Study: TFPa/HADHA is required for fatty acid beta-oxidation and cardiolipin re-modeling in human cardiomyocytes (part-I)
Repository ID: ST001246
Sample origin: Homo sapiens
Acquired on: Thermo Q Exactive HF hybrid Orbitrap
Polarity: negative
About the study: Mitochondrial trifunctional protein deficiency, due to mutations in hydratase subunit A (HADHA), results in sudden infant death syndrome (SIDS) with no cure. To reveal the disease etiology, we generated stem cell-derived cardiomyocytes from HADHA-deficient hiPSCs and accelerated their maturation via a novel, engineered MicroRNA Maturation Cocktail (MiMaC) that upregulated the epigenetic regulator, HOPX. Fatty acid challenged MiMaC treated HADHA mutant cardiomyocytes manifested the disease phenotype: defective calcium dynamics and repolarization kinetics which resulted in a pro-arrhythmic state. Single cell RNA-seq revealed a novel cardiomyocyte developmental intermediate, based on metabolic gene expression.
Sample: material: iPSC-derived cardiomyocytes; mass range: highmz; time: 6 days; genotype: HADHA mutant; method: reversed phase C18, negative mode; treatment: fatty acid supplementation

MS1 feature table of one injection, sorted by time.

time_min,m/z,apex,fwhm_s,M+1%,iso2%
0.62,1500.0043,2.0e5,2,96,49
3.32,1803.6901,5.5e5,3,114,98
3.34,1813.7193,1.4e6,2,119,72
3.34,1827.7337,1.1e6,2,122,99
3.34,1455.5261,3.0e5,2,93,45
3.35,1213.5522,1.8e5,2,90,38
3.35,1831.7190,4.4e5,3,49,18
3.77,1233.7128,6.5e5,2,69,26
3.77,1209.6694,2.0e5,2,66,59
3.89,1616.0411,1.6e5,2,96,76
3.90,1594.0587,2.7e5,2,93,50
3.91,1544.0453,9.3e5,2,95,47
3.91,1566.0263,5.3e5,2,93,104
3.91,1590.0243,2.1e5,2,90,66
3.96,1652.0272,1.7e5,3,100,108
3.97,1630.0440,3.6e5,2,102,52
3.97,1716.0456,1.8e6,2,101,56
3.97,1738.0263,9.2e5,2,99,54
3.97,1692.0444,2.2e5,5,89,-
3.97,1820.0298,1.8e5,2,97,57
4.00,1764.0410,3.4e5,2,100,53
4.00,1742.0584,7.1e5,3,97,52
4.02,1790.0555,1.5e6,3,108,64
4.02,1718.0593,1.4e6,2,97,52
4.02,1706.0741,1.3e6,2,100,58
4.02,1656.0595,4.9e5,2,93,51
4.02,1741.0444,2.7e5,3,-,-
4.02,1872.0587,2.4e5,3,-,-
4.02,1644.0674,1.8e5,2,97,63
4.02,1668.0450,1.6e5,2,75,42
4.02,1874.0646,1.5e5,3,59,-
4.02,1768.0755,7.7e6,2,105,60
4.03,1620.0735,3.6e5,2,90,57
4.03,1873.0616,2.6e5,3,-,-
4.03,1632.0572,2.1e5,2,86,44
4.03,1604.0266,1.5e5,2,95,82
4.03,1682.0753,2.1e6,2,102,55
4.03,1596.0730,3.5e5,2,91,46
4.03,1794.0832,3.0e5,2,-,-
4.04,1795.0919,2.7e5,2,53,21
